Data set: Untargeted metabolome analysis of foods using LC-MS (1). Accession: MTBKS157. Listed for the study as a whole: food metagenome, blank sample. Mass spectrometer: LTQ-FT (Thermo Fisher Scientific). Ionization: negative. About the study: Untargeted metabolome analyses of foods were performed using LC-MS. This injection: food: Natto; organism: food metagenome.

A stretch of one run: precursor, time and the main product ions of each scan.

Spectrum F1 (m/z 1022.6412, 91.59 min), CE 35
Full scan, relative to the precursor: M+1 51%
(1005.6296, 1000)
(1004.6044, 844)
(987.6130, 172)
(452.3698, 142)
(986.5377, 121)
(696.6074, 108)
(339.2552, 101)
(453.3712, 71)
(678.5221, 62)
(697.6558, 60)
(680.5667, 53)
(679.5638, 43)
(681.6650, 41)
(776.4527, 36)
(794.4781, 34)
(777.5293, 33)
(778.6093, 31)
(820.5397, 30)
(340.2158, 29)
(821.6198, 26)
(795.4375, 25)
(321.3042, 19)

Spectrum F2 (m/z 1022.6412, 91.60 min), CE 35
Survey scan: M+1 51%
(1006.6871, 1000)
(1005.6111, 823)
(988.6348, 124)
(987.6228, 110)
(452.3900, 93)
(682.5286, 87)
(453.4437, 69)
(697.5583, 63)
(339.2683, 61)
(696.5439, 34)
(340.3507, 31)
(822.5396, 31)
(681.5619, 31)
(821.4823, 30)
(679.6571, 30)
(780.5347, 29)
(795.6132, 28)
(678.6351, 24)
(698.5056, 23)
(680.4878, 22)
(438.4571, 16)
(776.5188, 16)

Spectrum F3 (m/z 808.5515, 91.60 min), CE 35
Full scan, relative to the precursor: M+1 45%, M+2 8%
(279.2601, 1000)
(546.4510, 125)
(528.3998, 33)
(790.5601, 25)
(695.5831, 11)
(279.8653, 10)

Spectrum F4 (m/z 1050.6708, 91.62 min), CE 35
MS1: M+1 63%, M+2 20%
(1032.6022, 1000)
(708.5833, 169)
(1014.6614, 135)
(452.3084, 63)
(339.3114, 40)
(794.5795, 39)
(776.5204, 39)
(875.6982, 26)
(665.5825, 25)
(323.2187, 18)
(806.5669, 17)
(466.4688, 11)
(970.6401, 11)

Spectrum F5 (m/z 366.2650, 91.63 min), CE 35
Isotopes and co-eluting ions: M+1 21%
(336.2820, 1000)
(304.3105, 84)
(318.3419, 79)
(279.3232, 28)

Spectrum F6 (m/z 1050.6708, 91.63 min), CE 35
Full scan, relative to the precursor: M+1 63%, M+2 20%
(1033.7002, 1000)
(1034.6697, 592)
(709.6244, 154)
(1015.6848, 85)
(1016.7161, 81)
(708.6324, 66)
(710.6843, 64)
(453.3454, 46)
(452.3799, 36)
(777.5280, 27)
(876.6448, 22)
(339.3089, 21)
(666.5107, 19)
(795.5027, 18)
(665.5647, 17)
(340.3674, 15)
(807.4622, 14)
(877.7065, 13)
(794.5663, 12)
(778.6140, 11)
(454.4207, 11)

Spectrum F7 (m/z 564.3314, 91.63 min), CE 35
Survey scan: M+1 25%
(504.3279, 1000)

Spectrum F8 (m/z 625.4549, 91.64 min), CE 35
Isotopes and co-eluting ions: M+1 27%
(441.3011, 1000)
(455.2890, 595)
(299.3259, 333)
(313.3334, 169)
(427.3522, 110)
(606.6232, 84)
(550.8514, 65)
(423.4008, 60)
(581.6959, 39)
(541.2504, 39)
(437.3282, 33)
(607.5882, 28)
(346.2887, 23)
(589.3920, 21)
(329.7377, 20)
(594.6276, 19)
(604.2246, 18)
(608.5668, 18)
(478.4391, 18)
(462.1339, 17)
(587.6055, 16)
(277.2938, 16)

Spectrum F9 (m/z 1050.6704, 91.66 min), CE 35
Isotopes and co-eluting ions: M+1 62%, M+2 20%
(1032.5967, 1000)
(708.5505, 193)
(1014.7690, 104)
(452.4402, 58)
(776.5091, 37)
(339.2769, 35)
(794.5565, 34)
(875.5847, 25)
(1014.1509, 21)
(665.6110, 20)
(806.5072, 12)
(683.5178, 11)
(1006.6995, 11)
(323.1873, 11)

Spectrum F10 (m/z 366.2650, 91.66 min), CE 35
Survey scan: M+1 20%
(336.2964, 1000)
(292.3187, 114)
(318.3951, 91)
(279.3085, 23)

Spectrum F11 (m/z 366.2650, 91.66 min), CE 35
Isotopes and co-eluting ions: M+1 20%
(336.3095, 1000)
(337.3137, 359)
(292.3530, 125)
(304.3427, 83)
(318.3787, 73)
(293.3384, 37)
(305.3707, 35)
(319.3667, 28)

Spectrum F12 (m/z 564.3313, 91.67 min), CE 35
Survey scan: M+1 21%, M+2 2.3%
(504.3438, 1000)

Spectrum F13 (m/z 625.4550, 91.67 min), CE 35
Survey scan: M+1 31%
(441.3079, 1000)
(455.3352, 498)
(299.2538, 362)
(313.3826, 180)
(607.8740, 64)
(423.4227, 55)
(607.0239, 55)
(427.3469, 35)
(605.2596, 26)
(595.5206, 22)
(296.2915, 19)
(437.4962, 17)
(581.3904, 16)
(582.2375, 16)
(589.5900, 12)
(459.2208, 12)
(413.2557, 12)
(608.8400, 10)
(481.2358, 10)

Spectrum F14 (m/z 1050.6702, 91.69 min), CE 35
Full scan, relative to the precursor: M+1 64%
(1032.5631, 1000)
(708.5863, 202)
(1014.5923, 131)
(452.3930, 68)
(794.5643, 36)
(339.3394, 34)
(776.4761, 34)
(665.4917, 19)
(919.4694, 18)
(875.6276, 15)
(806.5878, 12)
(683.5549, 11)

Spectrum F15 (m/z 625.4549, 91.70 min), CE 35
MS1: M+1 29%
(441.2560, 1000)
(299.2443, 466)
(455.2853, 355)
(313.3737, 272)
(427.4559, 86)
(423.4815, 76)
(607.3752, 75)
(285.2571, 72)
(580.8803, 50)
(437.4416, 36)
(609.1938, 30)
(608.2962, 23)
(311.3875, 19)
(225.1467, 19)
(369.1622, 18)
(276.9348, 13)
(589.5474, 13)
(595.5070, 13)
(457.3109, 12)
(401.3696, 12)
(428.7840, 11)
(484.1552, 11)

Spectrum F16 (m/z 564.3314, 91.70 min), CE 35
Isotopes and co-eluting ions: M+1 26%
(504.3412, 1000)

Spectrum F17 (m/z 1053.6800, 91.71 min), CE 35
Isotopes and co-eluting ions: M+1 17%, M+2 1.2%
(1034.6692, 1000)
(1035.6389, 541)
(710.5402, 135)
(1016.6304, 109)
(709.5754, 78)
(1017.6963, 71)
(711.6569, 38)
(453.3280, 35)
(708.6763, 32)
(1033.4817, 28)
(452.3908, 26)
(796.5306, 25)
(454.3925, 23)
(795.4327, 20)
(339.2849, 20)
(778.5666, 18)
(340.3404, 17)
(667.5625, 16)
(877.6517, 15)
(777.5214, 12)
(876.7719, 11)
(808.5692, 11)

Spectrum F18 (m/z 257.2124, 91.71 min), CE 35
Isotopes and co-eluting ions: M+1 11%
(211.2416, 1000)
(239.1506, 957)
(213.0692, 322)
(130.1443, 230)
(197.1628, 215)
(241.2126, 111)
(220.7908, 92)
(140.0414, 85)
(116.0696, 79)
(239.9528, 61)
(212.2027, 36)
(219.0674, 31)
(142.8582, 29)
(198.1103, 24)
(86.8871, 24)
(168.9802, 19)
(214.1138, 18)

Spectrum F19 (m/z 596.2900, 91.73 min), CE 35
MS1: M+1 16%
(315.0693, 1000)
(241.0692, 629)
(279.2766, 382)
(223.0240, 331)
(316.1151, 112)
(333.1218, 111)
(313.3552, 36)
(299.3557, 32)
(415.3854, 30)
(258.9170, 25)
(503.3243, 15)
(224.0420, 15)
(242.0231, 15)
(433.3965, 13)
(577.4408, 12)
(171.0574, 10)

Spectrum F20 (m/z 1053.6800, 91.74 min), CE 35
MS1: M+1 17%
(1034.6517, 1000)
(1035.6202, 430)
(1016.6372, 119)
(710.5930, 111)
(709.6136, 85)
(1017.6646, 58)
(453.3869, 34)
(711.6421, 29)
(452.4117, 25)
(339.2937, 24)
(708.6185, 22)
(796.6603, 19)
(877.6836, 19)
(778.6057, 18)
(454.4088, 17)
(666.4104, 15)
(667.4896, 14)
(340.3025, 14)
(777.6080, 14)
(795.5565, 10)
(341.2927, 10)

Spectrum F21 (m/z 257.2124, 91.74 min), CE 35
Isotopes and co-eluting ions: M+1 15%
(239.0940, 1000)
(197.1460, 769)
(185.0893, 399)
(130.1299, 214)
(241.2574, 211)
(220.9203, 156)
(229.0554, 100)
(158.0241, 66)
(115.8834, 59)
(150.9743, 52)
(227.2849, 43)
(194.9220, 28)

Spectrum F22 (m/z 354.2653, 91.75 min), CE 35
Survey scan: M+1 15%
(310.2801, 1000)
(266.2969, 92)
(292.2775, 52)

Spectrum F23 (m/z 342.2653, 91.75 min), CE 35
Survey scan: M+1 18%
(298.2506, 1000)
(254.2855, 114)
(280.3514, 68)

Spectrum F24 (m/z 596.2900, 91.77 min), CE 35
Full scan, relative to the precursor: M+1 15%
(315.1628, 1000)
(241.0313, 573)
(279.1921, 290)
(223.0865, 241)
(333.2100, 150)
(316.1916, 85)
(280.3308, 68)
(313.3473, 33)
(503.4696, 27)
(258.9497, 22)
(242.0958, 19)
(299.3073, 17)
(415.2809, 17)
(285.3438, 16)
(577.6202, 11)

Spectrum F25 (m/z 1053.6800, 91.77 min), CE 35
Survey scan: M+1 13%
(1034.6312, 1000)
(1035.6489, 490)
(710.6364, 131)
(1016.6306, 122)
(709.6047, 84)
(1017.6799, 75)
(708.6370, 39)
(711.6868, 32)
(796.5808, 29)
(453.4265, 28)
(778.5765, 28)
(452.3600, 27)
(921.6781, 20)
(339.3241, 19)
(340.3219, 18)
(877.6732, 17)
(777.5311, 16)
(666.5153, 15)
(795.5541, 15)
(685.5323, 11)
(667.3760, 10)

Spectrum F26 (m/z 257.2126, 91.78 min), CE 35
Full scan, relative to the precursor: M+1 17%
(239.1164, 1000)
(211.1842, 948)
(215.0666, 902)
(185.1204, 490)
(194.9945, 445)
(116.0538, 276)
(241.2060, 163)
(218.8932, 145)
(221.1255, 100)
(129.9738, 98)
(158.9755, 80)
(110.9772, 69)
(224.1474, 53)
(211.9695, 49)

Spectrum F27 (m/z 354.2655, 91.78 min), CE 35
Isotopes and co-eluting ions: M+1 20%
(310.2467, 1000)
(266.2872, 85)
(292.3549, 49)

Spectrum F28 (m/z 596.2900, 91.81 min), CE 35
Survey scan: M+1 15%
(315.0390, 1000)
(241.0655, 562)
(279.2112, 309)
(223.0413, 291)
(333.1034, 109)
(316.1567, 74)
(313.3660, 46)
(242.0914, 25)
(415.2869, 22)
(334.0908, 18)
(503.3583, 18)
(224.0354, 12)
(577.7912, 11)

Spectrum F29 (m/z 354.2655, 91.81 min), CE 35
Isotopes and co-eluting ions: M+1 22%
(310.2516, 1000)
(266.3354, 76)
(292.3892, 60)

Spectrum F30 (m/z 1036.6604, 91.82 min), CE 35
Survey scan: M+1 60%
(1018.5671, 1000)
(708.5372, 137)
(1000.6654, 135)
(452.3711, 74)
(339.3268, 41)
(694.6229, 30)
(762.5358, 28)
(651.5104, 23)
(780.5817, 23)
(875.6401, 22)
(999.8278, 17)
(794.5996, 11)

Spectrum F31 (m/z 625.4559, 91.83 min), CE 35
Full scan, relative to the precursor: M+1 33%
(442.2087, 1000)
(441.2219, 947)
(456.3784, 646)
(582.6873, 476)
(300.2201, 364)
(455.2318, 269)
(313.3165, 261)
(299.3636, 241)
(590.4268, 137)
(354.1662, 111)
(424.3996, 102)
(314.3926, 98)
(396.3542, 93)
(428.2097, 89)
(277.3444, 86)
(241.0343, 70)
(414.2173, 64)
(311.2891, 57)
(608.3563, 49)
(426.9721, 47)
(511.4019, 37)
(473.3978, 32)

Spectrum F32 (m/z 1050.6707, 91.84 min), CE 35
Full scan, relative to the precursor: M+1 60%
(1032.6421, 1000)
(1033.6404, 610)
(708.6075, 199)
(1014.6102, 121)
(1015.7615, 86)
(709.6445, 83)
(452.4456, 68)
(339.2858, 43)
(776.5208, 32)
(794.5802, 30)
(875.6693, 28)
(806.3999, 25)
(665.5275, 25)
(453.3680, 16)
(683.6128, 16)
(777.5128, 14)
(340.2790, 13)
(795.5299, 13)
(1006.8214, 12)
(666.6874, 11)
(876.7369, 10)
(807.5426, 10)

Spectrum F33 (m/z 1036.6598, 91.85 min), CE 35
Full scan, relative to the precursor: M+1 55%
(1018.6296, 1000)
(1017.9709, 188)
(708.5577, 147)
(1000.7393, 118)
(452.3752, 66)
(339.2830, 58)
(762.5799, 40)
(1000.0934, 32)
(780.5544, 31)
(694.5887, 31)
(651.5429, 24)
(875.6868, 20)
(919.6180, 15)
(992.7137, 11)
(806.5627, 11)
(466.4474, 10)

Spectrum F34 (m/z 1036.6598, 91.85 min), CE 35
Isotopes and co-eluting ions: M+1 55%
(1018.6490, 1000)
(1019.5884, 984)
(708.5560, 193)
(1000.6831, 142)
(709.6433, 122)
(1001.6921, 113)
(452.3378, 88)
(339.3131, 57)
(694.5986, 35)
(762.5267, 35)
(453.3886, 35)
(780.4236, 29)
(651.6213, 26)
(763.6373, 22)
(875.6863, 20)
(919.6582, 16)
(695.5784, 13)
(781.6180, 13)
(652.6012, 13)
(806.4485, 13)
(939.5579, 12)
(920.7605, 12)

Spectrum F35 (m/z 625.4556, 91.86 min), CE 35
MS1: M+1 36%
(442.2404, 1000)
(441.2643, 770)
(456.3499, 758)
(608.4309, 404)
(455.1774, 402)
(582.3951, 370)
(299.2987, 354)
(590.5587, 329)
(313.2912, 221)
(314.3534, 199)
(396.3046, 169)
(354.1441, 140)
(410.1769, 112)
(495.2546, 99)
(607.5181, 93)
(437.7775, 84)
(427.1750, 81)
(447.2965, 73)
(293.2300, 61)
(568.0212, 55)
(414.3539, 55)
(328.2989, 53)

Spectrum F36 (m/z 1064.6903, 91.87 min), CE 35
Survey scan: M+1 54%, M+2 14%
(1046.6023, 1000)
(722.4963, 191)
(1028.6086, 102)
(452.4193, 43)
(339.2453, 35)
(776.4814, 29)
(480.4858, 20)
(794.5387, 18)
(323.3582, 12)
(665.5822, 12)
(889.5605, 10)
(353.3583, 10)

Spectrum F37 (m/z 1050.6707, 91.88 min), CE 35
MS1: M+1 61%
(1032.6370, 1000)
(1033.6228, 713)
(708.6127, 184)
(1014.6334, 119)
(1015.6248, 89)
(709.5585, 87)
(452.3557, 74)
(339.2747, 39)
(776.5961, 36)
(794.5804, 30)
(665.4731, 24)
(777.6207, 22)
(806.5685, 21)
(453.3926, 20)
(875.6216, 19)
(683.6281, 18)
(666.6101, 14)
(876.6307, 13)
(466.5095, 12)
(988.6946, 12)
(795.5902, 11)
(340.3002, 10)

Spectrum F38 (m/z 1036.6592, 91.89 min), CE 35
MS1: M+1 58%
(1018.6116, 1000)
(708.5096, 166)
(1000.5779, 149)
(1017.8429, 111)
(452.4627, 72)
(339.3577, 45)
(762.5525, 36)
(780.4749, 30)
(875.6885, 22)
(694.5281, 19)
(651.6013, 12)
(919.6013, 12)
(669.5375, 11)

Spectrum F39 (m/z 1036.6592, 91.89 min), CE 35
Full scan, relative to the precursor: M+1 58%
(1018.6840, 1000)
(1019.6332, 869)
(708.5628, 162)
(1000.6378, 123)
(1001.6730, 120)
(709.5673, 103)
(452.4006, 88)
(339.2781, 55)
(762.5657, 34)
(780.3723, 32)
(763.5695, 28)
(651.5225, 26)
(453.4533, 24)
(806.5361, 22)
(694.7365, 21)
(781.5680, 21)
(875.6492, 19)
(807.4642, 17)
(876.6058, 17)
(695.7140, 15)
(919.5944, 12)
(777.4854, 10)

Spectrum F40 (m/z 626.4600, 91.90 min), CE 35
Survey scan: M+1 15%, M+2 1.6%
(441.2740, 1000)
(442.2888, 505)
(455.2786, 496)
(456.2319, 480)
(299.3377, 468)
(582.4567, 323)
(396.3859, 256)
(313.2913, 217)
(354.2754, 139)
(608.3867, 135)
(314.3112, 97)
(414.2899, 93)
(424.2773, 60)
(607.5469, 51)
(410.2728, 48)
(315.2989, 44)
(309.2282, 42)
(438.4178, 41)
(437.3464, 35)
(589.7609, 34)
(240.2424, 29)
(308.2901, 26)

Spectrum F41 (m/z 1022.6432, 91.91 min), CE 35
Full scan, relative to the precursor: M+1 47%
(1004.6433, 1000)
(780.5938, 149)
(1003.9692, 144)
(986.5812, 122)
(798.5372, 121)
(680.6554, 105)
(452.3530, 71)
(794.4758, 42)
(776.3914, 32)
(339.2365, 28)
(778.5818, 27)
(454.2738, 25)
(678.6141, 22)
(680.0520, 21)
(696.6348, 19)
(667.5529, 16)
(795.5286, 15)
(847.6519, 12)
(796.7605, 12)
(978.7185, 11)

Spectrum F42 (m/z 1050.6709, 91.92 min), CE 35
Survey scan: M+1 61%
(1032.6676, 1000)
(1033.7325, 955)
(708.5615, 183)
(709.7237, 146)
(1015.7324, 128)
(1014.6226, 105)
(452.3953, 69)
(339.3824, 52)
(776.6149, 40)
(453.3752, 34)
(777.5447, 33)
(794.5529, 33)
(875.6969, 25)
(876.5916, 21)
(806.5042, 21)
(795.5688, 17)
(666.6312, 15)
(919.5535, 14)
(807.4817, 14)
(665.6225, 14)
(323.3060, 11)

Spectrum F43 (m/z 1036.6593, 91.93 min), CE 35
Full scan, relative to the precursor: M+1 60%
(1018.6587, 1000)
(708.5629, 158)
(1000.7317, 132)
(1018.0126, 107)
(452.4598, 77)
(339.2748, 40)
(762.5173, 34)
(780.5731, 30)
(651.5896, 23)
(875.6439, 23)
(694.6684, 17)
(806.4584, 14)
(1000.0161, 14)
(919.5280, 10)
(1019.3396, 10)

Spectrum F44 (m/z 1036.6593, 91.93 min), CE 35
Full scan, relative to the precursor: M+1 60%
(1019.6318, 1000)
(1018.6881, 988)
(708.5637, 173)
(1001.7174, 139)
(709.6075, 116)
(1000.6362, 105)
(452.3400, 75)
(339.3282, 69)
(453.3868, 40)
(694.3355, 31)
(762.4264, 30)
(763.5582, 24)
(780.5696, 22)
(651.5562, 21)
(875.5897, 17)
(669.4645, 17)
(652.5991, 17)
(919.8867, 16)
(876.6176, 16)
(692.6037, 15)
(340.3185, 14)
(781.5867, 12)

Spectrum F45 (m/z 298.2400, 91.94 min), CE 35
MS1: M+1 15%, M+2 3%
(254.2568, 1000)
(253.2668, 399)
(279.2790, 298)
(280.2494, 143)
(155.0849, 85)
(182.9564, 74)
(283.0251, 45)
(184.1177, 21)
(262.0346, 18)
(185.0384, 18)
(195.0584, 12)
(257.8585, 11)

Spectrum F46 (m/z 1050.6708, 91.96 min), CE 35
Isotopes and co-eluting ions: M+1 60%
(1033.6565, 1000)
(1034.6116, 361)
(709.6013, 143)
(1015.6748, 118)
(708.6282, 60)
(1016.6798, 52)
(710.6354, 40)
(452.4159, 37)
(453.4204, 36)
(339.2815, 27)
(795.5500, 26)
(777.5876, 24)
(807.5566, 17)
(876.7112, 17)
(340.3132, 16)
(666.5587, 15)
(665.5468, 10)
(454.4812, 10)

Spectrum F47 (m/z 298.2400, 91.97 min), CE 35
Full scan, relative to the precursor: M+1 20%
(253.2461, 1000)
(279.3380, 851)
(280.2180, 380)
(155.1682, 205)
(183.0873, 144)
(209.1346, 139)
(255.0615, 98)
(262.1673, 62)
(211.9628, 61)
(283.1956, 52)
(278.2922, 47)
(281.2515, 46)
(155.9536, 35)
(261.0582, 34)
(186.0600, 34)
(196.9604, 33)
(226.1682, 27)
(169.0541, 24)
(198.0989, 24)
(93.0214, 19)
(240.2446, 18)
(199.1526, 17)

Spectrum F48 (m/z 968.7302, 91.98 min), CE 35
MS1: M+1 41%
(950.2726, 1000)
(625.3478, 910)
(951.6443, 704)
(938.4492, 600)
(922.6721, 488)
(746.8561, 286)
(565.5253, 274)
(939.4547, 253)
(925.9343, 240)
(806.6240, 222)
(638.3909, 215)
(340.2535, 188)
(814.5792, 166)
(910.4578, 162)
(603.7543, 162)
(696.1520, 152)

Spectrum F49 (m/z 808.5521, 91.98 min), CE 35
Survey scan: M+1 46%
(279.2628, 1000)
(546.3801, 160)
(528.4446, 25)
(790.6696, 10)

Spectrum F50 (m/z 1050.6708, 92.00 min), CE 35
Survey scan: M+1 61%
(1033.6404, 1000)
(1034.6245, 389)
(709.6691, 143)
(1015.6427, 121)
(708.6719, 70)
(1016.7274, 57)
(710.6634, 35)
(452.3997, 35)
(339.2951, 34)
(453.4786, 24)
(795.5756, 20)
(876.5568, 19)
(777.4803, 18)
(807.6727, 18)
(340.3087, 16)
(806.7433, 13)
(666.5409, 13)
(665.5930, 11)

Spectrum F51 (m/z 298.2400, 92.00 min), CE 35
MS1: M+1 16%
(254.2426, 1000)
(253.3172, 355)
(279.3251, 201)
(183.0691, 82)
(154.9728, 64)
(225.2496, 25)
(255.2947, 23)
(251.2693, 22)
(183.9769, 21)
(171.1125, 19)
(156.2006, 18)
(282.3129, 17)
(241.2467, 10)

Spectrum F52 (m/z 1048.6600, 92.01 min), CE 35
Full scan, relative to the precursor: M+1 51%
(1030.5867, 1000)
(794.5997, 883)
(812.6013, 497)
(776.4674, 106)
(706.5374, 52)
(1012.4960, 39)
(470.3328, 36)
(808.6077, 36)
(873.7180, 32)
(986.8302, 30)
(804.6062, 25)
(452.4479, 23)
(585.4084, 23)
(550.1035, 22)
(683.7922, 19)
(917.5333, 16)
(1013.2196, 16)
(968.6853, 16)
(826.7031, 15)
(663.4551, 15)
(563.4209, 13)
(471.5145, 11)

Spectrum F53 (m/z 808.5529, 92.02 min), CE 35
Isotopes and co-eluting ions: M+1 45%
(279.2869, 1000)
(546.4738, 129)
(528.4753, 31)
(482.6745, 13)
(238.1811, 11)

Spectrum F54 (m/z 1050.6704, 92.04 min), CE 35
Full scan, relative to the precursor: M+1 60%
(1032.5989, 1000)
(708.6675, 192)
(1014.6349, 120)
(452.3348, 70)
(339.3248, 38)
(794.5404, 32)
(776.5789, 30)
(875.6833, 24)
(665.4651, 18)
(806.4609, 16)
(683.5961, 12)

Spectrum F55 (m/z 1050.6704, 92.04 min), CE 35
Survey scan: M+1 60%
(1033.6648, 1000)
(1034.6289, 287)
(709.6062, 136)
(1015.6642, 120)
(708.6561, 52)
(1016.7483, 38)
(452.4127, 36)
(710.6753, 34)
(453.4061, 32)
(777.5470, 25)
(339.2751, 24)
(795.5593, 23)
(666.5658, 17)
(807.5265, 16)
(876.7909, 15)
(340.4097, 13)
(794.6315, 10)

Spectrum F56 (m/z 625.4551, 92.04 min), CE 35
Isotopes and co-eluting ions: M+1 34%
(441.2688, 1000)
(455.2621, 796)
(299.2758, 439)
(427.2354, 133)
(285.2201, 66)
(607.5190, 65)
(423.4844, 58)
(437.4587, 23)
(580.7910, 23)
(567.4511, 17)

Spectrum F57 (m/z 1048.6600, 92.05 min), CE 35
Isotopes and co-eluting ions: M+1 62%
(1030.6891, 1000)
(794.4758, 758)
(812.5333, 501)
(776.4866, 111)
(1012.6898, 101)
(706.5067, 89)
(470.4089, 56)
(683.6653, 43)
(452.5102, 30)
(568.1196, 22)
(804.5450, 21)
(663.6282, 19)
(688.4988, 18)
(707.8531, 16)
(820.6555, 10)
(340.3345, 10)

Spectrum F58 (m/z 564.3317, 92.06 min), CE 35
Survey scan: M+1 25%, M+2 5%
(504.4288, 1000)

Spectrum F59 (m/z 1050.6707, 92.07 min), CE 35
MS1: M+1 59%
(1032.5820, 1000)
(708.6404, 182)
(1014.7231, 139)
(452.3264, 74)
(339.2680, 46)
(776.6077, 33)
(794.5009, 26)
(665.5693, 25)
(875.5939, 22)
(806.5835, 21)
(795.5828, 12)

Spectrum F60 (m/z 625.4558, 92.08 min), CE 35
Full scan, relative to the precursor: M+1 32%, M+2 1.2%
(441.2321, 1000)
(455.2877, 873)
(299.3402, 338)
(427.2656, 189)
(285.1905, 63)
(423.6688, 49)
(437.3149, 24)
(424.3176, 21)
(607.7116, 13)
(255.1698, 11)
(526.5710, 11)
